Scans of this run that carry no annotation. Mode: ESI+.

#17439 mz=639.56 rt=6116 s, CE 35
187.10 [0.012]
205.09 [0.012]
277.33 [0.011]
289.27 [0.018]
369.19 [0.033]
371.18 [0.053]
386.62 [0.024]
387.31 [0.017]
389.27 [0.120]
406.90 [0.041]
536.31 [0.010]
545.33 [0.030]
551.19 [0.011]
561.29 [0.020]
579.38 [0.152]
580.43 [0.039]
581.54 [0.011]
589.31 [0.046]
590.26 [0.010]
596.23 [1.000]
597.35 [0.245]
603.23 [0.013]
607.21 [0.390]
608.12 [0.013]
611.42 [0.130]
620.78 [0.040]
621.40 [0.411]
622.40 [0.025]

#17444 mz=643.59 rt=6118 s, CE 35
194.89 [0.035]
335.40 [0.798]
336.52 [0.173]
356.18 [0.055]
365.36 [0.038]
367.15 [0.064]
370.83 [0.049]
372.11 [0.151]
434.17 [0.040]
446.05 [0.073]
453.30 [0.044]
478.25 [0.036]
483.41 [0.037]
495.52 [0.040]
497.18 [0.039]
511.60 [0.035]
514.60 [0.043]
526.39 [0.054]
529.55 [0.077]
553.53 [0.050]
555.15 [0.053]
556.32 [0.144]
575.64 [0.042]
576.43 [0.127]
583.26 [0.278]
585.41 [0.045]
593.49 [0.062]
597.36 [0.063]
599.39 [0.176]
600.15 [0.116]
607.36 [0.155]
608.12 [0.044]
611.33 [0.247]
615.47 [0.150]
625.41 [1.000]
626.28 [0.084]

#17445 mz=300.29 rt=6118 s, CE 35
282.26 [0.139]
283.25 [1.000]

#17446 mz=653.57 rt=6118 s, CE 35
186.99 [0.179]
201.06 [0.298]
202.19 [0.077]
204.96 [0.097]
215.07 [0.186]
219.03 [0.156]
229.00 [0.121]
232.65 [0.062]
233.39 [0.094]
243.19 [0.065]
267.14 [0.086]
327.06 [0.092]
333.20 [0.155]
341.36 [0.134]
355.21 [0.133]
356.20 [0.092]
369.24 [0.163]
371.26 [0.156]
383.29 [1.000]
384.31 [0.367]
389.30 [0.190]
401.12 [0.315]
402.23 [0.120]
567.21 [0.066]
568.34 [0.069]
569.27 [0.080]
587.44 [0.076]
599.93 [0.073]
604.94 [0.128]
611.35 [0.088]
612.23 [0.107]
622.40 [0.086]
623.41 [0.121]
627.52 [0.137]
636.33 [0.320]
637.21 [0.211]

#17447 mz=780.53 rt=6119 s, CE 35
235.10 [0.065]
280.91 [0.070]
285.03 [0.085]
380.19 [0.069]
399.33 [0.078]
422.23 [0.060]
447.26 [0.069]
491.31 [0.079]
546.50 [0.113]
563.30 [0.070]
574.65 [0.065]
607.17 [0.103]
620.45 [0.066]
623.45 [0.067]
625.48 [0.072]
641.40 [0.071]
643.52 [0.065]
645.50 [0.090]
663.28 [0.434]
665.26 [0.065]
673.75 [0.104]
677.51 [0.071]
692.61 [0.076]
694.49 [0.070]
699.29 [0.072]
708.71 [0.071]
713.58 [0.294]
730.66 [0.097]
731.65 [0.087]
734.89 [0.118]
743.43 [0.082]
748.36 [0.179]
761.49 [0.201]
762.45 [1.000]
763.21 [0.068]
777.11 [0.071]

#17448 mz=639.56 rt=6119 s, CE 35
249.21 [0.012]
289.25 [0.017]
369.27 [0.041]
371.22 [0.068]
373.28 [0.014]
387.26 [0.015]
389.19 [0.135]
406.69 [0.053]
417.19 [0.012]
493.30 [0.011]
545.21 [0.028]
564.34 [0.013]
565.54 [0.027]
568.41 [0.037]
579.19 [0.272]
580.33 [0.059]
581.38 [0.015]
589.27 [0.039]
596.19 [1.000]
597.27 [0.215]
603.40 [0.019]
607.21 [0.384]
608.16 [0.020]
611.40 [0.158]
620.75 [0.020]
621.35 [0.323]
622.41 [0.019]

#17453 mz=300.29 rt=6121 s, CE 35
272.44 [0.012]
282.42 [0.182]
283.37 [1.000]

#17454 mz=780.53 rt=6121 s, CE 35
359.51 [0.128]
382.89 [0.111]
396.58 [0.205]
431.50 [0.213]
450.34 [0.142]
476.30 [0.200]
489.24 [0.144]
511.42 [0.150]
517.55 [0.179]
529.66 [0.249]
534.22 [0.186]
547.26 [0.145]
554.62 [0.130]
590.64 [0.122]
601.40 [0.137]
603.55 [0.127]
613.66 [0.122]
622.32 [0.109]
631.38 [0.190]
649.41 [0.328]
660.41 [0.122]
663.42 [0.277]
664.46 [0.185]
665.16 [0.191]
689.47 [0.285]
691.38 [0.149]
702.69 [0.184]
708.85 [0.301]
712.55 [0.304]
720.50 [0.140]
730.55 [0.378]
731.56 [0.213]
748.51 [0.149]
761.60 [1.000]
762.61 [0.503]
763.56 [0.126]

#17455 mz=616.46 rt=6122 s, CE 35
222.98 [0.060]
252.93 [0.056]
258.18 [0.049]
273.22 [0.072]
281.23 [0.066]
282.27 [0.126]
283.32 [0.215]
301.40 [0.058]
307.56 [0.266]
308.55 [0.304]
309.42 [0.418]
323.73 [0.052]
327.02 [0.051]
335.33 [0.328]
361.17 [0.051]
376.14 [0.047]
415.18 [0.183]
429.04 [0.080]
448.83 [0.061]
489.39 [0.048]
491.41 [0.049]
514.14 [0.063]
518.36 [0.069]
544.06 [0.062]
556.12 [0.102]
556.91 [0.098]
557.76 [0.114]
562.30 [0.115]
566.61 [0.096]
567.31 [0.061]
580.52 [0.137]
585.19 [0.052]
588.59 [0.117]
597.82 [0.377]
598.60 [1.000]
599.56 [0.284]

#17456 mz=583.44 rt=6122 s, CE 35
183.12 [0.047]
213.16 [0.051]
227.23 [0.060]
237.07 [0.047]
241.12 [0.056]
325.24 [0.055]
339.35 [0.059]
353.36 [0.054]
361.34 [0.049]
363.36 [0.049]
367.28 [0.063]
375.35 [0.047]
379.44 [0.048]
381.29 [0.059]
393.24 [0.063]
403.38 [0.049]
409.42 [0.046]
421.41 [0.054]
471.42 [0.049]
473.45 [0.251]
487.36 [0.044]
491.46 [0.705]
499.52 [0.047]
501.40 [0.049]
509.38 [0.351]
527.42 [0.104]
529.53 [0.047]
533.17 [0.089]
534.30 [0.046]
537.39 [0.073]
541.37 [0.057]
547.40 [0.216]
551.27 [0.065]
555.45 [0.057]
564.61 [0.173]
565.43 [1.000]

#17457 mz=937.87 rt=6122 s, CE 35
294.21 [0.035]
295.12 [0.056]
303.07 [0.052]
330.94 [0.058]
417.06 [1.000]
431.02 [0.689]
433.17 [0.039]
434.99 [0.079]
447.62 [0.049]
449.31 [0.149]
453.30 [0.074]
458.28 [0.097]
487.40 [0.041]
525.07 [0.048]
605.48 [0.077]
611.28 [0.037]
613.73 [0.100]
625.30 [0.086]
663.05 [0.038]
665.50 [0.042]
685.29 [0.129]
705.27 [0.042]
713.75 [0.054]
733.43 [0.044]
743.98 [0.055]
789.35 [0.059]
796.38 [0.036]
805.62 [0.156]
835.01 [0.037]
849.85 [0.068]
859.75 [0.048]
863.59 [0.109]
865.31 [0.065]
883.93 [0.035]
919.52 [0.088]
937.79 [0.051]

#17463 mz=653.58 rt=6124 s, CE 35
186.98 [0.102]
190.97 [0.048]
201.02 [0.222]
215.06 [0.154]
219.14 [0.166]
233.10 [0.065]
265.21 [0.087]
319.29 [0.106]
323.40 [0.042]
327.18 [0.067]
333.29 [0.058]
341.15 [0.102]
347.16 [0.061]
351.11 [0.052]
355.35 [0.152]
369.22 [0.129]
371.17 [0.088]
373.24 [0.065]
383.32 [1.000]
389.22 [0.242]
401.18 [0.374]
406.91 [0.108]
443.34 [0.065]
523.24 [0.046]
565.39 [0.062]
569.53 [0.059]
593.22 [0.096]
599.61 [0.051]
603.40 [0.129]
604.50 [0.045]
607.04 [0.044]
611.24 [0.288]
621.25 [0.216]
625.44 [0.108]
634.73 [0.244]
635.44 [0.643]

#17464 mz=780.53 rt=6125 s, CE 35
254.34 [0.143]
287.28 [0.182]
325.31 [0.163]
335.39 [0.224]
367.42 [0.181]
372.31 [0.212]
464.38 [0.216]
495.01 [0.157]
547.95 [0.265]
583.59 [0.274]
590.85 [0.188]
631.47 [0.172]
635.32 [0.212]
656.60 [0.143]
663.35 [0.497]
665.05 [0.240]
667.28 [0.145]
673.51 [0.154]
676.64 [0.265]
684.57 [0.144]
693.07 [0.163]
695.69 [0.172]
712.68 [0.407]
716.21 [0.148]
726.57 [0.146]
730.36 [0.669]
731.35 [0.379]
732.05 [0.155]
734.62 [0.147]
738.89 [0.159]
744.87 [0.321]
747.18 [0.284]
748.32 [0.657]
749.41 [0.163]
761.57 [0.993]
762.60 [1.000]

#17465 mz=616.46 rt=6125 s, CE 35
184.02 [0.026]
239.28 [0.030]
271.06 [0.054]
280.37 [0.040]
282.87 [0.058]
307.30 [0.104]
308.30 [0.214]
309.38 [0.155]
316.90 [0.044]
335.57 [0.137]
347.36 [0.032]
380.94 [0.051]
405.64 [0.047]
413.27 [0.051]
444.27 [0.032]
445.47 [0.051]
452.21 [0.030]
473.74 [0.038]
495.27 [0.029]
509.19 [0.033]
518.17 [0.038]
519.40 [0.040]
524.22 [0.040]
531.21 [0.080]
549.32 [0.060]
553.41 [0.036]
560.48 [0.053]
567.34 [0.097]
572.64 [0.055]
573.91 [0.042]
579.94 [0.085]
580.60 [0.156]
584.23 [0.047]
597.85 [0.394]
598.51 [1.000]
599.49 [0.221]

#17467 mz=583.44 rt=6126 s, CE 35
267.16 [0.029]
275.22 [0.042]
309.38 [0.053]
335.25 [0.043]
341.29 [0.031]
351.32 [0.031]
367.24 [0.050]
379.38 [0.039]
381.22 [0.041]
393.34 [0.055]
403.30 [0.048]
407.32 [0.046]
417.33 [0.032]
421.36 [0.061]
431.40 [0.044]
447.31 [0.037]
449.33 [0.049]
459.41 [0.032]
473.45 [0.227]
475.39 [0.040]
481.28 [0.056]
485.55 [0.040]
491.44 [0.529]
499.31 [0.061]
509.46 [0.268]
513.41 [0.042]
527.38 [0.068]
529.45 [0.039]
533.31 [0.084]
534.39 [0.033]
537.43 [0.062]
547.45 [0.125]
551.32 [0.050]
555.39 [0.042]
565.32 [1.000]
566.31 [0.036]

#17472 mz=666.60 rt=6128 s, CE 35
246.90 [0.039]
251.40 [0.037]
252.25 [0.044]
311.30 [0.060]
389.33 [0.128]
392.30 [0.037]
406.95 [0.061]
415.06 [0.041]
419.15 [0.097]
429.02 [0.045]
446.62 [0.069]
459.23 [0.058]
463.41 [0.036]
470.15 [0.048]
518.49 [0.057]
519.32 [0.041]
537.25 [0.045]
549.07 [0.081]
569.54 [0.078]
577.51 [0.048]
579.23 [0.076]
593.11 [0.051]
607.44 [0.147]
611.27 [0.046]
617.50 [0.077]
618.47 [0.093]
621.39 [0.051]
623.28 [0.086]
624.49 [0.069]
625.47 [0.095]
626.30 [0.043]
635.26 [0.094]
636.32 [0.049]
638.77 [0.039]
639.73 [0.117]
649.36 [1.000]

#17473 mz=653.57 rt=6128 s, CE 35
187.01 [0.068]
190.94 [0.050]
201.06 [0.198]
204.89 [0.056]
215.10 [0.178]
219.06 [0.059]
229.09 [0.056]
233.00 [0.058]
243.04 [0.062]
313.32 [0.058]
319.08 [0.068]
333.39 [0.078]
341.33 [0.064]
350.90 [0.055]
355.25 [0.174]
369.25 [0.198]
371.17 [0.079]
373.27 [0.076]
383.20 [1.000]
389.22 [0.181]
401.11 [0.191]
443.34 [0.053]
569.35 [0.188]
590.18 [0.066]
593.34 [0.073]
597.50 [0.128]
603.31 [0.153]
604.40 [0.076]
607.16 [0.085]
609.40 [0.070]
610.48 [0.100]
611.37 [0.369]
621.22 [0.335]
625.34 [0.166]
634.58 [0.102]
635.35 [0.606]

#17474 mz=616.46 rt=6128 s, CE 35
176.97 [0.068]
223.16 [0.058]
266.22 [0.087]
277.23 [0.046]
307.31 [0.257]
308.28 [0.210]
309.38 [0.159]
312.14 [0.054]
330.53 [0.061]
335.38 [0.107]
375.53 [0.086]
387.37 [0.049]
403.25 [0.074]
413.29 [0.075]
417.38 [0.072]
454.67 [0.068]
476.63 [0.068]
494.45 [0.054]
502.13 [0.047]
510.17 [0.055]
533.37 [0.071]
535.05 [0.058]
536.92 [0.065]
542.48 [0.150]
549.18 [0.071]
552.19 [0.087]
556.55 [0.177]
558.13 [0.115]
560.08 [0.050]
562.16 [0.063]
563.19 [0.074]
567.32 [0.057]
580.41 [0.292]
597.71 [0.085]
598.37 [1.000]
599.11 [0.238]

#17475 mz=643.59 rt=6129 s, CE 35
223.78 [0.091]
289.40 [0.090]
295.30 [0.071]
327.15 [0.081]
334.48 [0.092]
335.46 [0.682]
336.51 [0.495]
337.68 [0.115]
372.75 [0.222]
375.28 [0.099]
376.72 [0.080]
397.44 [0.076]
403.20 [0.089]
409.66 [0.109]
413.22 [0.096]
436.25 [0.098]
447.23 [0.075]
459.53 [0.094]
485.21 [0.080]
497.36 [0.085]
501.34 [0.083]
533.45 [0.163]
554.26 [0.097]
557.45 [0.158]
561.25 [0.113]
570.26 [0.190]
577.22 [0.282]
584.33 [0.301]
595.47 [0.370]
598.22 [0.152]
599.96 [0.149]
602.31 [0.119]
608.50 [0.100]
612.35 [0.179]
616.66 [0.116]
626.34 [1.000]

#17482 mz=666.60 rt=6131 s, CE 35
213.00 [0.027]
235.23 [0.026]
254.82 [0.039]
311.38 [0.034]
389.29 [0.134]
406.32 [0.035]
407.07 [0.043]
415.23 [0.029]
423.08 [0.035]
435.24 [0.033]
437.86 [0.037]
463.28 [0.027]
469.39 [0.026]
477.62 [0.034]
479.31 [0.028]
521.39 [0.051]
550.37 [0.028]
551.33 [0.054]
579.28 [0.093]
581.42 [0.044]
593.17 [0.069]
607.15 [0.044]
608.34 [0.027]
609.71 [0.040]
613.81 [0.073]
618.42 [0.096]
621.20 [0.082]
622.57 [0.029]
623.44 [0.026]
631.47 [0.037]
632.42 [0.038]
633.30 [0.047]
635.30 [0.049]
639.56 [0.037]
649.41 [1.000]
650.65 [0.074]

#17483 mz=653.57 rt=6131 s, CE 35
186.99 [0.063]
190.98 [0.078]
200.96 [0.211]
204.93 [0.102]
215.04 [0.155]
218.93 [0.082]
229.07 [0.108]
247.20 [0.079]
319.35 [0.100]
323.21 [0.103]
327.17 [0.065]
333.35 [0.147]
341.22 [0.207]
345.17 [0.067]
347.11 [0.072]
350.46 [0.070]
355.30 [0.200]
369.16 [0.173]
371.37 [0.099]
383.28 [1.000]
389.27 [0.271]
401.17 [0.438]
406.99 [0.104]
569.34 [0.515]
579.33 [0.080]
593.40 [0.130]
594.27 [0.081]
596.74 [0.082]
597.50 [0.263]
603.35 [0.151]
610.18 [0.196]
611.22 [0.925]
621.18 [0.462]
625.31 [0.276]
634.76 [0.508]
635.60 [0.606]

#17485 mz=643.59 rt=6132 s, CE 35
237.25 [0.067]
266.34 [0.090]
273.17 [0.075]
291.60 [0.146]
311.05 [0.068]
335.43 [0.339]
336.40 [0.303]
337.60 [0.123]
357.22 [0.152]
372.69 [0.066]
396.84 [0.086]
405.17 [0.078]
413.48 [0.066]
423.29 [0.064]
470.60 [0.063]
503.59 [0.063]
555.21 [0.065]
573.11 [0.066]
577.31 [0.138]
580.41 [0.091]
584.18 [0.191]
591.04 [0.090]
594.91 [0.250]
595.59 [0.072]
599.72 [0.094]
600.37 [0.154]
601.40 [0.111]
602.33 [0.072]
606.17 [0.105]
608.50 [0.100]
612.07 [0.123]
613.40 [0.108]
617.13 [0.064]
625.77 [0.157]
626.37 [1.000]
627.44 [0.225]

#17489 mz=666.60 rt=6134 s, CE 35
217.12 [0.063]
279.29 [0.073]
336.30 [0.103]
402.83 [0.063]
500.93 [0.064]
512.11 [0.141]
517.19 [0.091]
521.61 [0.089]
536.57 [0.069]
541.58 [0.076]
554.34 [0.088]
559.27 [0.129]
567.21 [0.078]
580.55 [0.105]
590.62 [0.069]
592.27 [0.086]
593.41 [0.065]
599.49 [0.229]
602.03 [0.062]
603.03 [0.125]
605.34 [0.145]
606.35 [0.170]
607.76 [0.108]
608.80 [0.086]
609.81 [0.169]
617.38 [0.518]
620.45 [0.124]
621.42 [0.075]
622.47 [0.073]
635.17 [0.407]
638.50 [0.137]
639.49 [0.083]
647.72 [0.267]
648.54 [1.000]
649.44 [0.278]
651.41 [0.105]

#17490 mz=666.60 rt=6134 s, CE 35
204.81 [0.054]
277.43 [0.039]
309.36 [0.032]
312.22 [0.037]
317.15 [0.046]
347.37 [0.042]
371.40 [0.040]
389.26 [0.072]
391.31 [0.037]
415.17 [0.036]
416.01 [0.041]
434.52 [0.042]
437.41 [0.052]
481.41 [0.032]
519.48 [0.032]
523.22 [0.034]
535.52 [0.046]
578.82 [0.038]
581.23 [0.048]
591.19 [0.067]
593.38 [0.066]
600.66 [0.053]
604.37 [0.052]
607.34 [0.066]
618.03 [0.100]
621.43 [0.113]
623.68 [0.077]
624.73 [0.046]
625.78 [0.075]
635.10 [0.222]
636.46 [0.047]
637.57 [0.034]
639.55 [0.094]
642.97 [0.034]
649.35 [1.000]
650.43 [0.099]

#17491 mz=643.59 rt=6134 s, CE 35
236.96 [0.165]
324.97 [0.107]
335.36 [0.570]
336.55 [0.215]
343.39 [0.149]
356.80 [0.160]
371.00 [0.137]
387.68 [0.106]
418.31 [0.115]
431.30 [0.103]
475.86 [0.103]
490.48 [0.109]
491.62 [0.112]
493.05 [0.188]
499.18 [0.121]
521.61 [0.152]
523.24 [0.273]
541.36 [0.262]
559.51 [0.134]
568.52 [0.151]
570.37 [0.189]
577.18 [0.250]
580.73 [0.251]
581.56 [0.123]
585.42 [0.131]
586.96 [0.120]
594.60 [0.143]
595.48 [0.426]
600.32 [0.170]
608.36 [0.310]
612.10 [0.310]
612.94 [0.175]
613.60 [0.111]
626.39 [1.000]
627.23 [0.190]
628.18 [0.202]

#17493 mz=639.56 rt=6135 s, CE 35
205.05 [0.022]
218.90 [0.012]
249.22 [0.020]
289.18 [0.016]
369.23 [0.044]
371.31 [0.078]
373.20 [0.023]
387.35 [0.015]
388.58 [0.019]
389.38 [0.117]
406.96 [0.095]
425.83 [0.012]
539.68 [0.014]
547.38 [0.020]
561.36 [0.021]
565.49 [0.024]
567.40 [0.020]
568.37 [0.018]
578.65 [0.021]
579.35 [0.128]
580.38 [0.034]
581.34 [0.016]
583.31 [0.013]
590.20 [0.019]
593.29 [0.014]
596.22 [1.000]
597.29 [0.203]
603.36 [0.011]
605.56 [0.013]
606.78 [0.049]
607.39 [0.434]
608.27 [0.017]
611.49 [0.151]
621.32 [0.484]
622.41 [0.052]
624.16 [0.015]

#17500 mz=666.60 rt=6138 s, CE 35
245.07 [0.076]
260.12 [0.062]
294.56 [0.078]
312.32 [0.073]
328.99 [0.068]
340.54 [0.061]
357.19 [0.064]
389.26 [0.103]
393.38 [0.065]
410.40 [0.062]
462.41 [0.057]
472.01 [0.057]
475.52 [0.102]
480.68 [0.058]
503.36 [0.069]
541.61 [0.076]
545.20 [0.105]
555.49 [0.067]
559.27 [0.085]
575.43 [0.086]
576.37 [0.101]
580.27 [0.069]
587.11 [0.101]
590.30 [0.069]
600.64 [0.098]
601.57 [0.139]
605.38 [0.217]
609.04 [0.101]
619.42 [0.289]
623.43 [0.116]
635.33 [0.062]
636.29 [0.113]
637.26 [0.202]
641.33 [0.135]
650.37 [1.000]
651.20 [0.109]

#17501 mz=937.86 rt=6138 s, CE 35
289.06 [0.026]
345.32 [0.073]
390.76 [0.021]
417.15 [0.419]
431.03 [0.187]
435.37 [0.030]
449.26 [0.053]
472.20 [0.024]
477.81 [0.021]
478.45 [0.021]
573.03 [0.023]
602.39 [0.043]
605.33 [0.034]
614.61 [0.025]
618.51 [0.025]
625.62 [1.000]
631.32 [0.029]
642.89 [0.584]
658.33 [0.024]
665.69 [0.081]
668.86 [0.055]
671.64 [0.029]
675.37 [0.021]
679.53 [0.055]
714.54 [0.021]
723.03 [0.036]
731.27 [0.026]
781.37 [0.057]
793.74 [0.021]
816.64 [0.043]
863.99 [0.066]
870.57 [0.027]
877.74 [0.120]
901.25 [0.021]
919.06 [0.021]
938.04 [0.055]

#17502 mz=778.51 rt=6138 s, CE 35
259.07 [0.091]
273.06 [0.087]
281.06 [0.156]
282.14 [0.144]
319.47 [0.146]
363.18 [0.138]
390.69 [0.089]
393.36 [0.084]
397.11 [0.097]
426.57 [0.089]
445.20 [0.136]
511.22 [0.174]
523.55 [0.083]
562.53 [0.090]
587.69 [0.085]
607.40 [0.174]
658.49 [0.091]
663.50 [0.329]
675.39 [0.133]
681.42 [0.108]
683.61 [0.114]
686.26 [0.104]
697.84 [0.213]
699.52 [0.120]
711.24 [0.186]
717.74 [0.111]
718.90 [0.146]
719.54 [0.091]
728.44 [0.143]
729.42 [0.392]
733.46 [0.251]
741.56 [0.253]
742.50 [0.533]
747.55 [0.493]
759.73 [1.000]
760.58 [0.196]

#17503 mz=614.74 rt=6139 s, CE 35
223.52 [0.071]
235.05 [0.075]
269.17 [0.095]
281.24 [0.079]
283.42 [0.101]
307.41 [1.000]
308.33 [0.073]
317.23 [0.125]
355.48 [0.077]
356.99 [0.232]
358.18 [0.077]
359.13 [0.116]
387.27 [0.094]
414.92 [0.295]
415.61 [0.072]
435.76 [0.087]
453.43 [0.070]
454.50 [0.100]
484.53 [0.098]
501.31 [0.108]
533.23 [0.062]
547.32 [0.386]
553.37 [0.089]
557.64 [0.077]
565.07 [0.317]
568.56 [0.087]
570.34 [0.158]
571.35 [0.137]
578.22 [0.069]
579.31 [0.181]
580.35 [0.120]
583.11 [0.238]
584.48 [0.061]
586.41 [0.183]
596.40 [0.889]
597.30 [0.969]

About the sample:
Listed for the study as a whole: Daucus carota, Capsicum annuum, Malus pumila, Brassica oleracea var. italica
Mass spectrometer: LTQ-FT (Thermo Fisher Scientific)
Sample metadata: isolate: KDRI2022_SE62_KP002; organism: Brassica oleracea var. italica; tissue: stalk and floret
Project: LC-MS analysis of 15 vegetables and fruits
